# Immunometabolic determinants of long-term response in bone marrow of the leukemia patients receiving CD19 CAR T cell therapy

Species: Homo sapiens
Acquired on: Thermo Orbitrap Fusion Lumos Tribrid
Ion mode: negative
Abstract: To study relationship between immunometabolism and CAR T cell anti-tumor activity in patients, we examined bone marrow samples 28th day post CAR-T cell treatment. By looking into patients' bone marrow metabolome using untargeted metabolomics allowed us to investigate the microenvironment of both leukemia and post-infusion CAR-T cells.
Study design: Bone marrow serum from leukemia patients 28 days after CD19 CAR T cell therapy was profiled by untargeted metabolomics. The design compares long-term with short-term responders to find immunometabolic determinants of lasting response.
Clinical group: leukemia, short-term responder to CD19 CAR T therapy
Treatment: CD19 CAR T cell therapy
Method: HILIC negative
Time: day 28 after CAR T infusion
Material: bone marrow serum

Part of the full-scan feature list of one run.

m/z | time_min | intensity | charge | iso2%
111.0281 | 4.27 | 1.1e5 | - | -
373.1255 | 4.27 | 1.1e5 | - | -
189.0041 | 4.27 | 1.0e5 | - | -
158.9468 | 4.27 | 8.6e4 | - | -
328.0400 | 4.27 | 7.8e4 | - | -
417.0791 | 4.28 | 2.7e5 | - | -
124.9715 | 4.28 | 1.7e5 | - | -
401.0830 | 4.29 | 2.3e5 | - | -
331.0886 | 4.29 | 1.8e5 | - | -
201.0599 | 4.29 | 1.2e5 | - | -
84.0091 | 4.29 | 8.3e4 | - | -
339.0505 | 4.29 | 7.8e4 | - | -
112.0562 | 4.31 | 3.1e5 | 1 | -
290.9450 | 4.31 | 1.4e5 | - | -
354.0638 | 4.31 | 8.1e4 | - | -
287.0027 | 4.32 | 1.9e5 | - | -
448.1367 | 4.32 | 1.5e5 | - | -
199.0070 | 4.32 | 9.3e4 | - | -
191.0198 | 4.33 | 4.4e5 | - | -
381.1168 | 4.33 | 1.2e5 | - | -
654.3653 | 4.35 | 1.5e5 | 1 | -
135.0443 | 4.35 | 1.3e5 | - | -
278.0518 | 4.35 | 7.3e4 | - | -
190.0358 | 4.35 | 6.9e4 | - | -
134.0474 | 4.35 | 6.8e4 | - | -
99.0088 | 4.36 | 8.5e5 | - | -
261.0252 | 4.36 | 4.3e5 | - | -
140.9863 | 4.36 | 1.8e5 | - | -
160.9374 | 4.36 | 1.6e5 | - | -
656.3803 | 4.36 | 1.4e5 | - | -
155.0463 | 4.36 | 1.0e5 | - | -
333.0942 | 4.37 | 9.6e5 | 1 | -
308.0738 | 4.37 | 1.6e5 | - | -
283.0518 | 4.37 | 7.6e4 | - | -
178.2985 | 4.38 | 1.7e5 | - | -
174.0125 | 4.38 | 8.3e4 | - | -
149.0278 | 4.39 | 1.5e5 | - | -
93.0287 | 4.39 | 8.9e4 | - | -
305.0127 | 4.40 | 8.2e5 | 1 | -
281.0544 | 4.40 | 2.4e5 | - | -
366.0986 | 4.40 | 7.4e4 | - | -
485.2034 | 4.41 | 8.0e4 | - | -
136.0376 | 4.41 | 7.5e4 | - | -
284.0888 | 4.42 | 5.8e5 | 1 | -
217.0342 | 4.42 | 3.6e5 | - | -
192.9898 | 4.42 | 7.7e4 | - | -
630.3651 | 4.43 | 5.3e5 | 1 | -
313.1195 | 4.43 | 1.0e5 | - | -
223.9640 | 4.43 | 7.9e4 | - | -
658.3964 | 4.44 | 1.3e5 | - | -
246.0325 | 4.44 | 9.6e4 | - | -
226.9266 | 4.44 | 7.2e4 | - | -
257.9473 | 4.44 | 7.1e4 | - | -
293.0518 | 4.45 | 4.0e5 | - | -
234.9565 | 4.45 | 2.5e5 | - | -
158.0612 | 4.45 | 9.3e4 | - | -
355.0275 | 4.45 | 8.7e4 | - | -
220.0089 | 4.45 | 8.7e4 | - | -
136.0282 | 4.46 | 7.0e5 | 1 | -
223.0473 | 4.46 | 3.9e5 | - | -
372.1051 | 4.46 | 8.0e4 | - | -
303.9907 | 4.48 | 2.0e5 | - | -
171.0079 | 4.48 | 1.2e5 | - | -
181.0367 | 4.48 | 7.7e4 | - | -
245.0292 | 4.49 | 1.1e6 | - | -
127.0512 | 4.49 | 1.1e5 | - | -
255.0190 | 4.49 | 7.2e4 | - | -
215.1288 | 4.50 | 7.0e4 | - | -
257.0779 | 4.52 | 4.6e5 | 1 | -
314.0648 | 4.52 | 7.3e4 | - | -
288.9294 | 4.53 | 1.3e5 | - | -
194.9059 | 4.55 | 1.1e5 | - | -
319.2313 | 4.55 | 7.3e4 | - | -
251.1289 | 4.55 | 6.8e4 | - | -
178.9937 | 4.56 | 1.3e5 | - | -
160.9356 | 4.56 | 3.8e5 | - | -
253.0932 | 4.56 | 2.0e5 | - | -
178.2967 | 4.57 | 2.0e5 | - | -
240.0362 | 4.57 | 1.3e5 | - | -
205.0700 | 4.60 | 1.8e5 | - | -
212.9805 | 4.60 | 9.3e4 | - | -
144.9673 | 4.60 | 9.0e4 | - | -
139.0149 | 4.60 | 6.8e4 | - | -
87.0128 | 4.61 | 1.6e5 | - | -
122.9797 | 4.61 | 6.9e4 | - | -
89.0130 | 4.62 | 2.1e5 | - | -
87.0138 | 4.63 | 9.9e4 | - | -
158.9468 | 4.63 | 6.8e4 | - | -
280.0674 | 4.64 | 9.0e4 | - | -
256.0939 | 4.64 | 7.6e4 | - | -
169.0118 | 4.65 | 4.8e5 | - | -
632.3579 | 4.65 | 8.6e4 | - | -
142.9441 | 4.65 | 6.9e4 | - | -
87.0104 | 4.66 | 9.6e5 | - | -
225.0437 | 4.66 | 7.9e4 | - | -
307.0048 | 4.66 | 6.8e4 | - | -
266.0599 | 4.67 | 1.0e5 | - | -
114.9363 | 4.68 | 1.4e5 | - | -
232.0593 | 4.68 | 8.8e4 | - | -
87.0148 | 4.69 | 8.2e4 | - | -
380.2080 | 4.69 | 7.8e4 | - | -
123.9020 | 4.70 | 2.0e5 | - | -
171.9864 | 4.70 | 1.5e5 | - | -
232.0285 | 4.70 | 9.4e4 | - | -
580.3258 | 4.70 | 7.3e4 | - | -
209.0455 | 4.71 | 5.3e5 | - | -
263.9498 | 4.71 | 1.1e5 | - | -
88.0121 | 4.72 | 9.7e5 | - | -
612.2622 | 4.72 | 1.1e5 | - | -
403.1742 | 4.72 | 9.1e4 | - | -
255.9681 | 4.73 | 1.2e6 | 1 | -
265.0565 | 4.73 | 9.1e5 | - | -
610.3732 | 4.73 | 6.7e5 | 1 | -
609.3612 | 4.73 | 2.0e5 | - | -
584.3476 | 4.73 | 1.7e5 | - | -
581.3225 | 4.73 | 1.1e5 | - | -
198.0101 | 4.73 | 9.6e4 | - | -
264.0725 | 4.74 | 9.1e4 | - | -
356.1716 | 4.74 | 8.7e4 | - | -
87.0071 | 4.75 | 3.9e5 | - | -
201.0264 | 4.76 | 7.1e4 | - | -
583.3448 | 4.77 | 7.8e5 | - | -
606.3424 | 4.77 | 6.4e5 | 1 | -
608.3578 | 4.77 | 6.0e5 | - | -
630.3422 | 4.77 | 1.3e5 | - | -
165.0768 | 4.80 | 3.2e5 | - | -
253.9737 | 4.81 | 6.8e4 | - | -
103.9567 | 4.82 | 8.3e4 | - | -
556.3180 | 4.82 | 6.9e4 | - | -
290.9688 | 4.82 | 1.1e5 | - | -
284.0832 | 4.83 | 8.3e4 | - | -
132.8678 | 4.84 | 8.4e4 | - | -
201.1132 | 4.84 | 8.4e4 | - | -
128.0353 | 4.85 | 8.5e4 | - | -
161.0356 | 4.86 | 1.1e5 | - | -
554.3056 | 4.86 | 9.2e4 | 1 | -
173.0819 | 4.86 | 8.7e4 | - | -
295.1819 | 4.86 | 8.2e4 | - | -
219.0775 | 4.89 | 1.4e5 | - | -
585.3526 | 4.90 | 1.3e5 | 1 | -
538.3522 | 4.90 | 1.0e5 | - | -
177.0227 | 4.91 | 4.3e5 | - | -
557.3213 | 4.91 | 4.1e5 | - | -
530.3023 | 4.91 | 3.2e5 | - | -
147.9465 | 4.91 | 1.6e5 | - | -
149.9447 | 4.91 | 8.2e4 | - | -
159.0299 | 4.92 | 1.3e5 | - | -
464.3150 | 4.92 | 1.1e5 | - | -
558.3271 | 4.94 | 1.1e5 | - | -
605.3662 | 4.94 | 9.5e4 | - | -
159.0564 | 4.95 | 1.2e5 | - | -
269.0820 | 4.95 | 1.2e5 | - | -
462.2996 | 4.95 | 9.7e4 | - | -
214.1448 | 4.95 | 9.7e4 | - | -
584.3845 | 4.96 | 1.4e5 | - | -
111.0312 | 4.96 | 1.2e5 | - | -
83.0251 | 4.96 | 1.0e5 | - | -
178.2969 | 4.97 | 2.0e5 | - | -
291.0334 | 4.97 | 1.6e5 | - | -
251.0785 | 4.97 | 1.5e5 | - | -
194.9886 | 4.97 | 1.1e5 | - | -
530.3256 | 4.98 | 8.1e4 | - | -
432.9540 | 4.98 | 7.4e4 | - | -
604.3626 | 4.99 | 2.7e5 | - | -
76.9700 | 4.99 | 7.8e4 | - | -
313.2385 | 4.99 | 6.9e4 | - | -
508.3411 | 4.99 | 6.6e5 | 1 | -
156.9909 | 4.99 | 9.3e4 | - | -
531.3058 | 4.99 | 9.1e4 | - | -
179.0382 | 5.00 | 3.1e5 | - | -
532.2998 | 5.00 | 1.0e5 | - | -
125.9000 | 5.00 | 8.0e4 | - | -
602.3474 | 5.01 | 4.7e5 | 1 | -
265.0748 | 5.01 | 2.5e5 | - | -
498.2900 | 5.03 | 4.2e5 | 1 | -
507.3288 | 5.03 | 1.8e5 | - | -
197.0317 | 5.03 | 9.6e4 | - | -
506.3253 | 5.07 | 6.9e5 | - | -
636.3505 | 5.07 | 1.9e5 | - | -
568.3625 | 5.07 | 1.6e5 | - | -
554.3862 | 5.07 | 6.8e4 | - | -
436.2837 | 5.08 | 2.0e5 | 1 | -
528.3100 | 5.08 | 1.5e5 | - | -
598.3734 | 5.09 | 3.1e5 | 1 | -
255.1966 | 5.09 | 7.7e4 | - | -
109.0407 | 5.10 | 8.2e5 | - | -
112.9893 | 5.10 | 2.4e5 | - | -
103.0421 | 5.10 | 1.3e5 | - | -
103.0431 | 5.10 | 1.1e5 | - | -
622.3732 | 5.10 | 9.1e4 | - | -
110.0360 | 5.10 | 8.3e4 | - | -
120.0203 | 5.11 | 1.9e5 | - | -
185.0432 | 5.11 | 1.3e5 | - | -
624.3888 | 5.11 | 7.4e4 | - | -
116.9344 | 5.12 | 6.8e4 | - | -
341.9661 | 5.13 | 4.3e5 | - | -
287.9756 | 5.13 | 7.4e4 | - | -
226.9786 | 5.13 | 7.4e4 | - | -
164.0578 | 5.14 | 3.1e5 | - | -
109.0407 | 5.15 | 1.0e6 | - | -
